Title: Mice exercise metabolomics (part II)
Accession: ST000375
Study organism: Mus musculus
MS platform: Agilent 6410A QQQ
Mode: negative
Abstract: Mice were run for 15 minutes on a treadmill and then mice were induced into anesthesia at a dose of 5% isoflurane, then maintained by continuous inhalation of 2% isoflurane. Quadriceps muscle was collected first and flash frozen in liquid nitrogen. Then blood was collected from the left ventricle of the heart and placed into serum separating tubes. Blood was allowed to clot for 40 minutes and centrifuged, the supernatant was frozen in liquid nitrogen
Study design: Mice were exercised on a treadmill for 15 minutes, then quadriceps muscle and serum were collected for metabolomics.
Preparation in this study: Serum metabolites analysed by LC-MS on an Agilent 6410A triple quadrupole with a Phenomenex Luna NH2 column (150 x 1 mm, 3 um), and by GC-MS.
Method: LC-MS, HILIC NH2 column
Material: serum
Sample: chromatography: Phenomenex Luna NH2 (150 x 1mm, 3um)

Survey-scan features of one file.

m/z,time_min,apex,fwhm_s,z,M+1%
336.901,18.53,4.2e3,36,1,27
234.925,18.56,2.9e3,10,-,-
116.028,18.63,8.4e3,9,-,-
377.998,18.64,6.3e3,8,-,-
378.999,18.66,2.3e4,9,-,-
301.022,18.66,1.7e4,11,1,7
191.028,18.66,1.5e4,9,-,-
116.033,18.66,8.6e3,9,-,-
300.024,18.66,5.6e3,8,-,-
417.101,18.66,4.5e3,8,1,18
456.973,18.66,3.3e3,9,1,15
197.042,18.68,6.0e4,9,-,-
378.993,18.68,2.1e4,9,1,13
301.016,18.68,1.5e4,9,1,8
191.022,18.68,1.4e4,9,-,-
372.975,18.68,6.4e3,8,1,15
294.997,18.68,4.6e3,9,1,20
300.018,18.68,4.4e3,7,-,-
255.235,18.68,3.4e3,12,-,-
162.841,18.68,2.4e3,12,-,-
487.285,18.68,2.3e3,32,-,-
288.919,18.76,6.0e3,11,-,-
487.292,18.76,2.4e3,11,-,-
364.898,18.76,2.3e3,11,-,-
172.962,18.81,1.2e4,6,-,-
191.024,18.81,6.3e3,14,-,-
196.980,18.83,4.0e3,5,-,-
160.847,18.88,2.3e3,6,-,-
258.927,18.89,4.7e3,18,-,-
258.923,18.91,5.1e3,11,-,-
336.901,18.91,4.3e3,11,-,-
209.937,18.91,2.3e3,45,-,-
207.075,18.99,4.7e3,19,1,11
364.894,18.99,2.9e3,27,-,-
208.941,19.01,1.7e4,13,-,-
288.915,19.01,6.9e3,24,-,-
487.287,19.03,2.4e3,45,-,-
172.964,19.04,1.1e4,19,-,-
233.930,19.04,4.0e3,14,-,-
247.046,19.06,3.2e3,32,-,-
292.896,19.06,2.9e3,29,-,-
364.890,19.09,2.9e3,29,-,-
154.952,19.11,6.4e3,21,-,-
234.926,19.14,3.6e3,39,-,-
191.022,19.21,3.3e3,20,-,-
167.982,19.24,9.5e3,10,-,-
197.042,19.24,3.5e3,18,-,-
78.962,19.24,3.4e3,6,-,-
323.936,19.26,6.0e3,7,1,15
401.913,19.26,2.9e3,7,1,20
245.958,19.26,2.6e3,6,-,-
197.811,19.33,2.7e3,45,-,-
233.927,19.34,3.6e3,25,-,-
287.914,19.34,2.5e3,18,-,-
154.950,19.36,6.2e3,20,-,-
258.923,19.41,4.9e3,29,-,-
210.935,19.43,8.0e3,39,-,-
312.911,19.43,3.5e3,75,-,-
286.915,19.44,1.5e4,45,-,-
207.072,19.49,4.5e3,29,-,-
208.936,19.51,1.7e4,29,-,-
233.926,19.51,3.9e3,6,-,-
287.915,19.51,2.6e3,8,-,-
292.894,19.51,2.6e3,25,-,-
980.016,19.53,5.3e4,240,-,-
172.964,19.69,1.2e4,12,-,-
154.954,19.79,6.1e3,12,-,-
312.914,19.79,3.5e3,13,-,-
255.237,19.79,3.2e3,45,-,-
292.898,19.79,2.9e3,12,-,-
247.048,19.79,2.8e3,12,-,-
197.814,19.79,2.5e3,12,-,-
288.915,19.81,6.6e3,12,-,-
330.920,19.81,2.3e3,25,-,-
175.048,19.84,7.8e3,19,-,-
287.918,19.84,2.6e3,13,-,-
255.235,19.86,3.1e3,11,-,-
247.043,19.86,3.0e3,20,-,-
288.913,19.91,7.6e3,188,-,-
258.923,19.94,5.4e3,14,-,-
396.867,19.94,2.4e3,26,-,-
310.906,19.96,2.2e3,19,-,-
345.012,19.98,5.7e3,9,-,-
287.915,20.01,2.7e3,12,-,-
286.913,20.08,1.4e4,22,-,-
210.938,20.11,7.5e3,9,-,-
364.894,20.11,3.3e3,11,-,-
197.811,20.11,2.6e3,44,-,-
330.924,20.14,2.6e3,15,-,-
209.936,20.14,2.3e3,45,-,-
310.905,20.23,2.4e3,19,-,-
286.916,20.24,1.4e4,28,-,-
154.950,20.29,7.2e3,43,-,-
364.891,20.33,3.2e3,75,-,-
175.047,20.34,7.4e3,22,1,16
232.929,20.36,2.3e4,45,-,-
136.939,20.36,2.3e3,42,-,-
172.960,20.41,1.3e4,42,-,-
805.987,20.44,3.8e3,243,-,-
234.925,20.48,3.3e3,68,-,-
247.047,20.48,2.9e3,14,-,-
982.014,20.54,2.6e3,243,-,-
286.915,20.61,1.4e4,139,1,19
175.046,20.63,7.7e3,12,-,-
292.895,20.66,3.4e3,180,-,-
255.236,20.68,3.3e3,63,1,21
197.810,20.76,2.4e3,18,-,-
208.937,20.79,1.6e4,77,-,-
287.912,20.81,2.3e3,9,-,-
172.961,20.83,1.4e4,22,-,-
336.901,20.84,5.9e3,66,-,-
233.928,20.86,3.9e3,130,-,-
210.935,20.89,7.8e3,65,-,-
232.927,20.93,2.4e4,51,-,-
154.950,21.04,8.0e3,54,-,-
247.045,21.09,3.3e3,33,-,-
234.926,21.14,3.2e3,21,-,-
330.922,21.16,2.6e3,62,-,-
197.810,21.21,2.3e3,19,-,-
175.047,21.36,8.7e3,35,-,-
207.072,21.36,4.8e3,119,1,19
364.892,21.46,2.9e3,141,-,-
234.925,21.58,2.9e3,10,-,-
232.928,21.61,2.1e4,68,-,-
175.046,21.63,7.8e3,22,-,-
336.901,21.63,6.3e3,50,-,-
154.951,21.66,8.5e3,29,-,-
232.927,21.68,2.1e4,10,-,-
258.927,21.73,6.7e3,10,-,-
310.908,21.73,2.4e3,10,-,-
247.044,21.74,2.7e3,18,-,-
247.048,21.76,2.9e3,17,-,-
207.073,21.79,5.4e3,65,-,-
287.913,21.79,2.3e3,13,-,-
255.237,21.83,3.0e3,71,-,-
208.941,21.86,1.4e4,11,-,-
208.938,21.94,1.5e4,34,-,-
310.905,21.96,2.2e3,38,-,-
286.918,22.06,1.3e4,7,-,-
210.936,22.06,6.7e3,51,-,-
234.926,22.08,3.5e3,56,-,-
247.045,22.31,3.0e3,69,-,-
257.929,22.36,2.3e3,19,-,-
287.914,22.36,2.3e3,15,-,-
336.902,22.39,6.7e3,51,-,-
208.936,22.43,1.4e4,9,1,11
172.959,22.51,1.7e4,9,1,10
175.045,22.54,8.4e3,9,-,-
210.933,22.54,6.1e3,9,-,-
292.892,22.54,2.9e3,9,-,-
337.902,22.58,2.2e3,47,-,-
255.239,22.59,2.7e3,22,1,23
403.078,22.61,2.2e3,10,-,-
175.047,22.63,9.0e3,68,-,-
978.978,22.63,2.8e3,243,-,-
258.929,22.64,8.1e3,11,-,-
210.939,22.71,5.8e3,11,-,-
312.911,22.81,5.2e3,193,-,-
208.940,22.83,1.3e4,22,-,-
210.936,22.84,6.0e3,22,-,-
136.940,22.86,3.2e3,164,-,-
286.916,22.89,1.2e4,41,-,-
234.927,22.89,3.4e3,29,-,-
330.922,22.91,3.3e3,115,-,-
172.961,22.98,1.9e4,68,-,-
288.913,23.03,5.2e3,21,-,-
474.845,23.03,2.4e3,100,-,-
967.001,23.04,2.3e3,243,-,-
232.927,23.09,2.0e4,7,-,-
255.235,23.09,3.1e3,39,-,-
208.937,23.13,1.3e4,8,1,12
314.908,23.16,2.3e3,29,-,-
247.048,23.19,2.8e3,8,-,-
232.930,23.21,2.1e4,15,-,-
208.940,23.24,1.3e4,17,-,-
234.928,23.29,3.1e3,24,-,-
286.919,23.31,1.2e4,15,-,-
172.964,23.33,1.9e4,5,-,-
312.912,23.33,4.8e3,36,-,-
136.943,23.33,3.0e3,11,-,-
233.930,23.34,3.4e3,15,-,-
288.915,23.36,5.8e3,7,-,-
175.046,23.38,9.8e3,21,-,-
336.902,23.43,8.1e3,35,-,-
258.925,23.44,9.2e3,35,-,-
314.911,23.44,2.3e3,21,-,-
474.844,23.44,2.3e3,18,1,40
207.072,23.48,5.5e3,17,1,16
247.044,23.48,3.4e3,21,-,-
257.929,23.48,2.3e3,57,-,-
234.925,23.49,3.4e3,15,-,-
172.961,23.56,2.0e4,20,-,-
286.915,23.56,1.2e4,20,-,-
335.906,23.56,2.2e3,35,-,-
337.900,23.58,2.3e3,16,-,-
233.927,23.61,3.9e3,20,-,-
330.922,23.64,3.5e3,22,-,-
234.928,23.64,3.3e3,5,-,-
314.908,23.64,2.4e3,17,-,-
396.868,23.66,4.0e3,158,1,32
